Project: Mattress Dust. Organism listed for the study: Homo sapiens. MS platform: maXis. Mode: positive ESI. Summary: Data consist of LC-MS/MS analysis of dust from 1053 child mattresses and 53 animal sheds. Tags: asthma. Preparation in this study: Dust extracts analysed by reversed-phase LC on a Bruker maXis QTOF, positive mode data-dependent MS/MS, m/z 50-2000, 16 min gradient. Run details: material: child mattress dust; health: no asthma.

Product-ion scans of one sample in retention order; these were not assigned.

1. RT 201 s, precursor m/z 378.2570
109.0996(4)
199.1317(100)
200.1338(18)
318.2264(44)
319.2271(9)
320.2310(3)

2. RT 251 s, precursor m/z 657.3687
657.1623(1)
657.3667(100)

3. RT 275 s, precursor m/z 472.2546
469.7599(6)
472.2553(100)

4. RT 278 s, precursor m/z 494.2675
177.1116(5)
491.7669(6)
492.7589(4)
494.2680(100)

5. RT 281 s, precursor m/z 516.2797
133.0876(4)
144.0742(5)
177.1104(4)
513.2816(4)
513.7705(6)
514.2874(7)
516.2812(100)

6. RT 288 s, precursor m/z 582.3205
133.0849(6)
166.0879(6)
210.1149(5)
579.8121(10)
582.3220(100)

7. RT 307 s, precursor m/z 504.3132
125.0962(6)
133.0861(4)
215.1261(100)
216.1286(18)
504.3133(12)

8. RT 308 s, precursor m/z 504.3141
189.1139(5)
215.1264(100)
216.1291(22)
504.3109(11)

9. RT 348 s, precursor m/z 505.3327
503.2873(5)
505.3311(100)

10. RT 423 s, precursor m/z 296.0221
180.0798(5)
214.0398(100)
215.0465(62)
216.0408(19)
217.0446(12)
242.0350(4)
250.0149(5)

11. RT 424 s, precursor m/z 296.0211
178.0617(2)
179.0720(4)
180.0795(6)
214.0393(100)
215.0467(67)
216.0388(21)
217.0443(10)
242.0333(17)
243.0387(3)
244.0324(7)
250.0184(2)

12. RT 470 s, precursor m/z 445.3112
443.2031(12)
445.3111(100)

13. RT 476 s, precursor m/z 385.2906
255.2291(100)
269.2445(16)
385.2888(27)

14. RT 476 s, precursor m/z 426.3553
91.0549(1)
93.0711(1)
95.0867(4)
107.0863(4)
109.1006(6)
121.1001(2)
123.0772(2)
123.1178(3)
133.1005(3)
137.1302(1)
138.1310(2)
163.1462(1)
307.2606(100)
308.2644(19)
309.2637(3)
332.0991(3)
333.0998(1)
426.3556(16)

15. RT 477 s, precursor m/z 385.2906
255.2294(100)
269.2438(15)
385.2917(13)

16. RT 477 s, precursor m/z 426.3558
93.0735(2)
95.0869(8)
105.0661(2)
109.1027(5)
123.0798(2)
123.1182(4)
131.0825(2)
135.1140(3)
137.1420(2)
147.1168(2)
161.1300(3)
163.1438(3)
173.1296(2)
181.1196(4)
307.2606(100)
308.2641(25)
309.2720(3)
426.3534(23)

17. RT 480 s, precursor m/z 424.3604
95.0868(2)
109.0999(2)
121.1027(2)
123.1185(2)
135.1186(2)
149.1348(2)
307.2598(23)
308.2629(7)
322.3069(100)
323.3097(24)
324.3141(2)
341.2626(2)

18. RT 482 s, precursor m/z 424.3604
107.0833(3)
109.1003(5)
137.1321(3)
307.2597(44)
308.2654(8)
322.3070(100)
323.3113(32)
324.3141(3)

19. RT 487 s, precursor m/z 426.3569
307.2585(30)
308.2603(4)
322.3069(100)
323.3121(25)
324.3079(6)
426.3520(7)

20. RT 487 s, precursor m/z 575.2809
149.0191(5)
193.0490(5)
455.3275(13)
456.3374(5)
575.2794(100)

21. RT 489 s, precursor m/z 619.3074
499.3586(5)
619.3058(100)

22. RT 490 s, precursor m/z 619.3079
499.3610(8)
539.3442(3)
617.3593(3)
619.3088(100)

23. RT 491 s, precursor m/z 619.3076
499.3579(6)
500.3614(2)
539.3494(2)
619.3082(100)

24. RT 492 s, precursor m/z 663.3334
543.3818(4)
544.3831(2)
562.3955(2)
563.3983(2)
661.4011(2)
663.3334(100)

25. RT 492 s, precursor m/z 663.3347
133.0849(1)
543.3835(7)
544.3859(1)
561.3951(1)
562.3989(1)
564.4003(1)
663.3358(100)

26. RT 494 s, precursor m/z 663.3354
177.1114(1)
543.3801(6)
544.3847(1)
561.3895(1)
562.3994(1)
563.4048(2)
583.3749(1)
663.3356(100)

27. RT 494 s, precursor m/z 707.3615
587.4066(4)
588.4166(2)
606.4319(3)
607.4250(4)
707.3607(100)

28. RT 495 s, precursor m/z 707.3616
133.0846(1)
587.4093(3)
588.4182(1)
605.4136(2)
606.4239(2)
607.4231(3)
608.4315(1)
705.4399(1)
707.3614(100)

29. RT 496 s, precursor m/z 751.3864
177.1130(2)
631.4475(2)
632.4553(2)
649.4532(3)
650.4491(4)
651.4534(4)
751.3860(100)

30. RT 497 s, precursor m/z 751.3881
133.0838(3)
188.1025(2)
333.1889(2)
649.4374(3)
650.4500(4)
651.4537(4)
751.3867(100)

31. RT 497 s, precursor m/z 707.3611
133.0834(3)
301.2728(3)
605.4248(3)
707.3606(100)

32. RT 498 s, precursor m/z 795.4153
693.4693(8)
694.4818(5)
695.4880(6)
795.4129(100)

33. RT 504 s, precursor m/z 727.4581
649.4459(3)
727.4587(100)

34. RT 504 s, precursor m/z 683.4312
605.4136(4)
683.4338(100)

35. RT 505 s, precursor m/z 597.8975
155.0705(4)
243.1171(4)
377.2154(5)
595.3766(100)
596.3845(53)

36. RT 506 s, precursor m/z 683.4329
683.4321(100)

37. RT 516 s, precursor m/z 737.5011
737.5007(100)

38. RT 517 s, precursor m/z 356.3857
184.2026(4)
198.2219(9)
214.2142(8)
216.2292(30)
217.2360(5)
324.3206(3)
354.3518(15)
356.3857(100)

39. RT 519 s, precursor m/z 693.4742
693.4749(100)

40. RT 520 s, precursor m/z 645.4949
133.0848(82)
177.1093(100)
213.2183(37)
221.1382(32)
265.1663(33)
283.2568(31)
627.4643(25)
628.4717(39)

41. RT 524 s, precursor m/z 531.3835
284.2686(3)
473.3379(17)
474.3458(6)
531.3771(100)

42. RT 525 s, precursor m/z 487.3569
429.3168(11)
430.3221(3)
487.3499(100)

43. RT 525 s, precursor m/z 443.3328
283.2616(5)
309.2767(3)
323.2910(27)
324.2942(8)
325.3064(3)
443.3311(100)

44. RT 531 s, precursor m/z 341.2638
283.2657(4)
326.3033(3)
341.2632(100)

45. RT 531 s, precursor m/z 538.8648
102.0707(15)
131.0706(24)
133.0856(100)
144.0757(33)
166.0863(47)
177.1107(62)
188.1013(37)
221.1329(29)
265.1639(21)
289.1569(28)
333.1842(44)
340.3123(17)
375.1968(28)
377.2081(33)
385.2563(14)
399.2709(15)
419.2194(32)
525.2836(32)

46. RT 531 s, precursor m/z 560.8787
133.0864(100)
144.0752(49)
166.0892(39)
177.1113(55)
221.1388(31)
333.1870(39)
377.2119(56)

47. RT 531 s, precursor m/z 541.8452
133.0865(9)
144.0739(15)
177.1118(11)
188.1028(5)
283.2632(4)
289.1571(6)
333.1809(10)
340.3152(5)
377.2123(7)
413.2808(4)
525.2875(4)
538.8365(7)
541.8439(100)

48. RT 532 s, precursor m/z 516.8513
133.0863(85)
134.0890(18)
144.0766(100)
155.0951(33)
166.0884(98)
177.1104(87)
221.1366(30)
289.1627(35)
333.1861(87)
334.1862(21)
375.1988(20)
377.2119(49)
378.2168(20)
413.2872(22)
419.2207(17)
421.2398(19)
481.2629(24)

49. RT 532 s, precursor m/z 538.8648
133.0851(100)
134.0895(18)
144.0758(60)
146.0954(18)
166.0891(59)
177.1100(61)
183.2076(19)
188.1058(21)
221.1363(32)
232.1238(30)
289.1561(32)
333.1893(18)
375.2044(37)
377.2060(29)
419.2232(26)
525.2842(24)

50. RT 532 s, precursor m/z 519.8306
133.0860(8)
144.0762(5)
162.9895(4)
166.0888(3)
177.1082(7)
181.0027(2)
221.1356(4)
289.1572(3)
333.1829(5)
359.2030(3)
377.2140(6)
378.2161(3)
517.3671(14)
519.8300(100)

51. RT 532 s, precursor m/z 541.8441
133.0825(6)
144.0774(6)
215.1301(6)
526.2831(6)
541.8428(100)

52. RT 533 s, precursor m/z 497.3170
133.0854(6)
134.0877(2)
144.0755(5)
166.0871(6)
177.1101(6)
221.1369(2)
289.1628(3)
333.1854(6)
375.1941(2)
377.2080(4)
399.2591(2)
413.2773(3)
419.2254(3)
481.2560(3)
494.3045(2)
494.8108(3)
497.3168(100)

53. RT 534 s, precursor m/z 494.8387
124.0801(27)
133.0856(100)
144.0749(82)
166.0878(83)
177.1097(98)
178.1115(24)
188.1024(26)
221.1355(29)
289.1596(64)
333.1868(67)
375.1966(25)
377.2139(66)
378.2182(36)
399.2758(24)
421.2451(28)
427.2090(30)
437.2332(40)
481.2503(28)

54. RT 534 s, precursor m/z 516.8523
133.0862(68)
144.0768(30)
155.0988(26)
166.0886(35)
177.1111(100)
289.1619(25)
311.2906(44)
333.1830(60)
377.2141(35)
399.2702(28)

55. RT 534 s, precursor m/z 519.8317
133.0851(11)
162.9862(13)
177.1097(7)
180.9996(9)
282.2748(13)
359.2030(10)
377.2106(13)
419.2331(8)
516.8219(8)
517.3692(29)
519.8295(100)

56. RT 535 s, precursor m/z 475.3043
133.0863(10)
144.0743(8)
166.0889(2)
177.1094(10)
210.1077(2)
221.1367(2)
282.2790(5)
289.1591(4)
311.2920(3)
312.2923(2)
333.1855(5)
375.1959(2)
377.2104(5)
437.2298(3)
472.2943(2)
472.7911(4)
473.3419(16)
475.3025(100)

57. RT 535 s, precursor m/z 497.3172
133.0855(7)
144.0755(12)
166.0893(4)
177.1104(6)
178.1207(3)
289.1555(4)
333.1839(4)
377.2113(3)
427.2066(3)
472.2838(2)
481.2597(2)
494.3114(3)
494.8122(4)
497.3162(100)

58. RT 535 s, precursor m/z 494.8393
124.0787(23)
133.0856(100)
144.0774(50)
155.0947(17)
166.0894(17)
177.1098(59)
178.1120(22)
188.1020(23)
221.1319(26)
289.1562(24)
333.1861(46)
377.2101(29)
413.2852(16)
419.2199(22)
427.2125(23)
481.2584(22)

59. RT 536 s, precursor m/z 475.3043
133.0860(9)
144.0767(4)
166.0882(5)
177.1115(5)
282.2740(4)
289.1581(6)
311.2910(3)
333.1829(4)
375.1994(3)
377.2085(4)
437.2322(3)
463.2425(3)
472.2900(3)
472.7970(6)
473.3415(11)
475.3026(100)

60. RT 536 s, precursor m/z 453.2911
133.0863(7)
144.0732(3)
177.1113(7)
184.0385(3)
217.1035(3)
289.1592(4)
333.1864(6)
377.2104(3)
421.2288(3)
428.2581(3)
450.2776(3)
450.7831(5)
453.2900(100)
